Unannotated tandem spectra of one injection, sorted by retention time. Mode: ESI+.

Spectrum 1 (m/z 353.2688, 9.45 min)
77.0026 8
85.0649 9
109.1005 13
116.0007 9
156.9841 12
159.1109 10
180.0362 10
184.0532 10
184.0725 8
193.0282 9
226.9513 12
247.2455 11
263.0732 9
264.2534 26
265.2722 17
290.2225 13
311.2191 8
315.2532 10
318.0670 9
322.8562 14
331.2133 12
331.2843 9
331.3123 14
332.7281 9
337.0489 9
338.3418 13
351.2619 13
353.2687 100

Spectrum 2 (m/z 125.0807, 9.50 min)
81.0340 17
84.9589 68
116.9741 14
125.0817 100

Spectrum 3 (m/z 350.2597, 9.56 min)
83.0856 8
85.0981 10
86.0954 5
95.0837 7
98.9770 6
103.0217 6
112.0260 10
121.0347 9
121.0961 5
123.1202 6
131.0003 8
131.0717 5
149.0104 8
215.1707 6
223.0539 7
231.1489 6
239.2400 11
264.2664 10
293.9045 8
295.1820 6
311.1747 5
313.2116 9
313.2642 9
314.2759 5
315.2035 7
331.2163 14
332.2114 10
350.2603 100

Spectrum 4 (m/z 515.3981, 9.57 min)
97.0999 4
112.0310 6
131.0029 11
142.0265 5
171.1161 6
223.0503 10
231.1456 13
239.2378 4
240.1510 3
295.1956 15
313.2085 15
331.2160 18
350.2614 100
350.7208 5
350.7611 51
351.2642 12
363.1695 4
370.7734 5
375.2472 6
387.2405 10
405.2548 4
419.2365 3
462.2549 3
495.3449 3
512.2957 4
513.3193 3
513.3604 10
515.3975 21

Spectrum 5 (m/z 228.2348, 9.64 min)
85.0847 17
90.9741 7
95.0816 6
111.1151 9
131.0051 5
135.0030 13
162.9676 9
163.9645 4
167.0275 9
171.0182 11
185.0352 6
186.9583 5
189.1169 13
198.0828 6
205.0145 6
211.2287 10
214.1441 7
216.1331 6
224.1014 10
228.2350 100

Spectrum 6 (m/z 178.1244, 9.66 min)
92.0517 7
119.0499 7
135.9494 5
162.0201 10
167.0257 9
178.1248 100

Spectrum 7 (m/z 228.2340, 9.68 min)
83.0877 10
95.0824 5
109.0969 6
125.0295 4
126.1373 6
151.1162 7
158.9630 10
168.0288 7
176.9800 6
185.9562 7
186.9565 8
187.0076 6
210.2234 3
215.0882 3
228.2347 100

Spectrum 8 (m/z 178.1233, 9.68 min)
109.9663 7
115.9759 9
119.0514 19
130.9926 7
132.0492 9
135.9897 5
149.0142 9
163.0758 6
178.1259 100

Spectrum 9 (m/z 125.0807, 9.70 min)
84.9608 37
97.0863 17
105.1098 14
125.0769 100

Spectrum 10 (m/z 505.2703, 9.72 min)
95.0855 8
108.0853 9
115.0382 8
124.1119 10
136.0518 33
138.0491 16
163.0704 10
174.9991 9
175.0313 8
177.0235 10
185.1135 8
237.2074 9
295.1954 10
300.9714 9
314.1976 8
331.2133 12
341.2150 8
343.1967 15
397.3134 8
401.7770 12
426.1976 12
458.0390 9
463.2733 9
487.2981 11
502.3366 11
502.3875 40
503.4038 13
505.2706 100

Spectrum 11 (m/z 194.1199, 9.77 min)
82.0245 8
107.0466 7
120.0799 5
134.0207 8
135.0456 28
136.0503 8
152.0958 8
154.9673 12
170.9691 13
183.0431 10
188.9638 4
190.9805 7
194.1189 100

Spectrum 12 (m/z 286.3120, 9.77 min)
212.0204 7
219.9606 6
225.1231 6
233.9091 12
241.1144 6
255.0724 8
257.2381 5
261.9181 9
262.2431 4
265.0596 7
269.1838 8
271.1230 6
274.1691 6
284.1836 5
286.3138 100

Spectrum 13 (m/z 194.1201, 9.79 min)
83.0932 8
135.0444 68
136.0481 6
152.0900 9
159.1260 14
167.0355 6
194.1173 100

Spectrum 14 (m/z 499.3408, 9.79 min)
95.0888 2
116.0669 2
117.0911 2
119.0858 2
130.0841 2
143.0834 2
149.1081 2
153.1259 2
173.0957 2
178.1175 2
215.1828 2
285.1889 2
322.6673 2
332.2692 2
352.3491 2
387.2634 2
397.1990 2
439.3602 2
441.2109 2
447.2421 2
480.2557 2
481.7844 2
493.8557 2
496.4134 7
497.2816 10
497.3298 3
497.3665 3
499.3400 100

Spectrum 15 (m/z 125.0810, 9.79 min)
84.0407 14
84.9647 20
85.0396 26
122.1503 27
125.0810 100

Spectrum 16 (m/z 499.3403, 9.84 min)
131.0849 2
145.1028 3
164.0960 3
179.0893 2
185.9901 2
187.0737 2
255.0617 2
264.2683 2
281.1101 2
289.2387 3
318.2234 3
352.1913 2
352.2878 2
367.2533 2
379.2741 2
431.2865 2
434.2715 2
441.2127 3
442.1943 2
456.3197 2
465.3064 3
476.0335 2
480.3505 2
496.4188 6
497.2753 13
497.3668 3
497.3985 2
499.3424 100

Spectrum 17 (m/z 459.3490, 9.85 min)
83.0464 14
85.0262 13
99.0776 12
110.1029 13
119.0917 12
125.1342 13
135.1179 19
137.0953 11
163.1066 10
163.1461 13
165.0926 55
175.1501 10
187.1538 21
190.1002 24
195.0513 12
205.1234 10
231.1349 16
245.2241 10
251.0908 14
251.1842 11
336.1884 10
413.3530 14
423.3465 10
441.3314 26
442.3446 10
456.4189 16
457.3467 100
459.3521 64

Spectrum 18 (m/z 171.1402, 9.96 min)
83.0477 11
111.0564 19
130.0711 12
148.0229 9
171.1416 100

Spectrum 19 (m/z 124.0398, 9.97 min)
116.9739 4
124.0401 100

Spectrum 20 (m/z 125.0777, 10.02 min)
84.0468 54
84.9589 20
115.9660 18
116.9725 32
125.0812 100

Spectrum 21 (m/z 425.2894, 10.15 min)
98.9829 4
109.1027 6
133.1070 7
149.0986 5
163.1125 5
165.0940 17
166.0947 8
175.1158 4
175.1481 5
185.1353 5
191.1782 6
192.1118 5
201.1672 6
205.0361 5
271.1989 5
286.9494 6
343.1903 13
343.2177 5
346.2113 4
346.2717 7
352.0316 5
367.1996 5
372.0993 5
382.2386 5
387.3181 9
423.2457 12
423.3340 5
425.2887 100

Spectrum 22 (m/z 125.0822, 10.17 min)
115.9524 23
125.0843 100

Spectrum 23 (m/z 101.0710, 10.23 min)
100.0773 13
101.0713 100

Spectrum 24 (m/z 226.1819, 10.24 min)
79.0534 39
81.0676 95
82.0716 30
83.0494 37
90.9763 31
95.0850 29
107.0835 32
109.1018 28
119.0851 25
121.0994 28
128.1091 25
131.0885 31
133.1024 45
146.1050 55
147.1196 46
149.1314 28
151.1284 37
163.9702 24
167.1123 30
173.1357 100
184.0303 26
186.9874 29
188.1170 29
190.1641 36
202.9684 28
208.1633 40
209.1570 57
212.1513 53

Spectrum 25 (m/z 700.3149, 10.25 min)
125.0018 1
184.0744 14
185.0775 1
581.2447 2
582.2485 1
637.3082 2
638.3082 1
659.2882 100
660.2928 34
661.2939 7
677.3022 3
678.2971 1

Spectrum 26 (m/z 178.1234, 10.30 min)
84.0522 8
91.0536 10
119.0495 25
152.1181 8
153.9414 11
159.0091 9
178.1247 100

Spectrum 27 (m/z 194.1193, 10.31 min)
90.0620 4
135.0454 9
136.0469 6
150.0643 8
168.0424 7
194.1201 100

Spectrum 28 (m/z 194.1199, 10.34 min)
105.0692 6
120.0797 6
135.0455 32
137.1343 6
139.9736 5
171.9438 7
194.1198 100

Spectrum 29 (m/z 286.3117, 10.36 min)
97.0998 10
134.1422 9
173.0577 9
176.0754 10
179.8196 12
216.9186 8
244.1732 10
284.2986 12
286.3138 100

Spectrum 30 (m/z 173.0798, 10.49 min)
116.0517 12
130.0632 28
131.9782 5
145.9340 11
154.9708 17
155.9739 10
173.0808 100

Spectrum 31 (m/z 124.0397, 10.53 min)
123.0547 8
123.0905 11
123.8489 5
124.0405 100
124.0866 43
124.1504 2

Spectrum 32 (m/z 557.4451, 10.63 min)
80.0251 4
117.0910 5
131.0018 7
209.0098 5
223.0411 5
236.1527 5
245.1613 16
267.0003 6
267.2691 8
341.2378 20
342.2098 4
350.2795 4
355.0633 8
357.0692 6
359.2484 9
360.2499 10
367.1120 5
372.1019 7
378.2554 9
378.2921 100
378.7957 28
379.2932 12
463.3658 5
541.0210 5
554.3682 4
555.3494 6
555.3882 7
557.4409 38

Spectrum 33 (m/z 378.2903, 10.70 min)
83.0820 8
89.0508 8
97.1005 6
109.1036 9
112.0100 14
112.0306 10
121.0336 17
167.0180 7
169.2009 7
181.0811 7
184.0746 4
185.0171 8
191.1405 7
191.1778 5
208.0497 8
223.0440 10
229.0329 11
267.2683 16
299.8097 6
340.3207 7
341.1721 9
341.2335 14
341.3013 30
342.3168 11
359.2480 36
360.2310 9
378.2937 100

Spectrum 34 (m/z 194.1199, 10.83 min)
135.0479 13
136.0430 5
138.1261 6
149.0583 6
152.9361 5
152.9691 11
171.9370 4
172.9785 8
190.9910 5
194.1189 100

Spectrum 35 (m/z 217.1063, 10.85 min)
135.9234 9
217.1056 100

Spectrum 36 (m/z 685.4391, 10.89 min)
93.0717 6
186.0750 5
221.1563 6
242.1570 4
271.2111 6
346.2452 7
362.2457 6
389.1927 6
404.1026 5
406.2238 5
417.3221 4
426.2537 4
434.2727 5
457.3320 5
542.4372 4
547.3493 7
554.2565 5
554.8271 5
572.4788 4
615.3931 5
642.4221 5
664.4073 6
665.5361 5
681.5785 6
683.4896 19
683.5480 7
683.8115 6
685.4336 100

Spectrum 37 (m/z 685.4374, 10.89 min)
162.0287 5
253.9501 6
261.0504 5
284.0785 5
313.2883 6
320.1379 7
324.0352 5
339.2155 5
347.1326 5
390.0657 5
409.2830 5
438.2869 5
441.1986 6
480.4152 5
496.3237 6
525.2849 6
552.3486 7
562.3813 5
647.4614 12
651.3346 6
665.4528 7
679.4628 5
681.5478 5
682.5728 7
682.6646 10
683.4990 5
683.5651 7
685.4402 100

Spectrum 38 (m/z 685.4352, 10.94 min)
81.0693 3
133.0621 3
176.9965 3
195.1168 4
207.1488 6
247.8331 4
301.2439 3
309.2902 3
311.2562 4
311.2879 4
333.2641 3
335.1831 5
346.2594 4
355.0589 4
381.2787 4
394.8380 4
412.3766 4
428.3948 3
464.2661 4
601.4666 4
607.4379 4
647.4756 5
665.4533 5
667.5419 4
683.4977 12
683.5545 10
683.9282 3
685.4341 100

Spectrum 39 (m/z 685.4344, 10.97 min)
123.0967 5
147.1148 4
163.1078 4
166.1298 4
175.1283 4
184.0714 7
204.0978 5
215.1864 4
222.1617 3
250.1503 4
259.1746 4
341.2939 4
356.3111 3
389.2236 5
402.2441 4
417.2369 3
465.1766 5
478.4011 3
603.3691 3
615.4796 4
647.0610 5
647.4808 4
660.9952 5
682.5096 5
683.4066 4
683.4895 9
683.5738 10
685.4313 100

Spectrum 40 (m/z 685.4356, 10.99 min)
74.9375 2
177.1306 3
240.1344 2
260.2409 2
261.9944 2
265.2238 3
305.2063 2
311.2753 5
312.2711 2
313.2746 4
315.1841 2
329.0917 3
373.3209 2
405.2559 2
448.3127 3
520.2748 3
525.8572 2
573.5322 2
584.2766 2
669.5021 3
677.4731 3
682.3746 2
682.4928 3
682.5586 4
683.4496 5
683.4988 4
683.5520 4
685.4328 100

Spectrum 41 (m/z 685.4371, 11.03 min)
126.0185 4
137.0953 4
151.0699 3
151.1594 3
169.1046 4
180.0670 3
202.9890 3
239.1438 4
244.2377 4
247.1949 7
290.1884 3
311.2584 3
349.3201 3
431.3857 3
436.2257 4
482.7774 4
598.7664 3
620.4482 3
622.3790 5
643.5000 3
648.8008 4
649.4147 4
680.1230 5
682.5450 5
683.4337 5
683.4996 7
683.5576 10
685.4349 100

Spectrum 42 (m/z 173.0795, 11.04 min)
116.9719 6
133.9298 10
148.9443 7
153.9631 15
156.0680 7
173.0806 100

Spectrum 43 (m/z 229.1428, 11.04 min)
80.9456 8
145.9538 13
148.0820 12
153.1334 17
163.9733 34
182.0855 9
189.1085 13
190.0857 10
205.9712 11
229.1412 100

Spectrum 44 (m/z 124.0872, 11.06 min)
123.0472 6
123.0908 29
123.9613 3
123.9802 4
124.0101 3
124.0394 96
124.0871 100
124.1203 2

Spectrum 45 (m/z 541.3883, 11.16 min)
86.0949 4
148.0620 5
180.0820 5
189.1685 4
191.1523 3
217.0480 4
219.1004 3
219.1351 4
256.2668 3
261.1538 4
264.2682 5
282.2743 4
290.1855 5
291.1342 4
305.2653 3
335.1111 3
337.8741 5
357.2287 3
404.3123 4
453.8910 4
488.3987 6
503.4115 4
505.4281 6
521.4259 5
524.3921 4
539.3731 27
539.4485 4
541.3898 100

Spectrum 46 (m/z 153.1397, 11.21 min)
85.9470 20
110.0541 11
143.9727 11
153.1406 100

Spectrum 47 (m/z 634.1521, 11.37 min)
101.1298 8
148.0070 9
166.1657 5
215.1844 5
225.0461 8
226.0566 8
227.0436 9
227.9322 6
279.1689 6
281.2293 6
283.0480 7
287.0273 7
297.0909 7
299.0583 5
300.0648 10
301.0612 6
356.0755 7
358.0656 6
369.2228 6
373.1093 25
375.1059 9
596.1463 6
619.5215 7
631.4193 19
631.4472 23
631.5173 19
632.4444 17
634.1502 100

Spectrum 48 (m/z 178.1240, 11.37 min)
75.0325 9
119.0361 10
119.0497 10
119.0840 13
120.0551 16
135.9304 13
137.9217 9
148.0551 5
152.0598 10
178.1249 100

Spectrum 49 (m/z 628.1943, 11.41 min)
195.1508 5
208.0319 5
209.0115 8
223.0630 35
224.0663 7
225.0455 33
226.0423 9
267.0024 8
268.9886 5
281.0536 12
285.0141 16
287.0131 6
297.0829 10
299.0606 29
300.0606 8
342.0188 5
355.0746 60
356.0704 18
357.0690 10
359.0294 7
371.1027 100
372.0990 15
373.1048 16
429.2190 6
445.1205 28
446.1362 5
447.1226 14
626.4742 10

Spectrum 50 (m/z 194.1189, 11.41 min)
121.0656 5
134.0576 5
135.0449 12
136.0482 5
194.1222 100

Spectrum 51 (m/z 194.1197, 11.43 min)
84.0765 7
133.0869 8
135.0446 17
137.0349 11
151.1283 9
166.1221 8
194.1214 100

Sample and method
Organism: Mus musculus
Instrument: maXis
Preparation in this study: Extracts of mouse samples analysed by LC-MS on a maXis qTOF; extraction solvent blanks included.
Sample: model: MUP-uPA; genotype: Cd8a knockout
Study: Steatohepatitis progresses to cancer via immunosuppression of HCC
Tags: HCC, NAFLD, NASH
MassIVE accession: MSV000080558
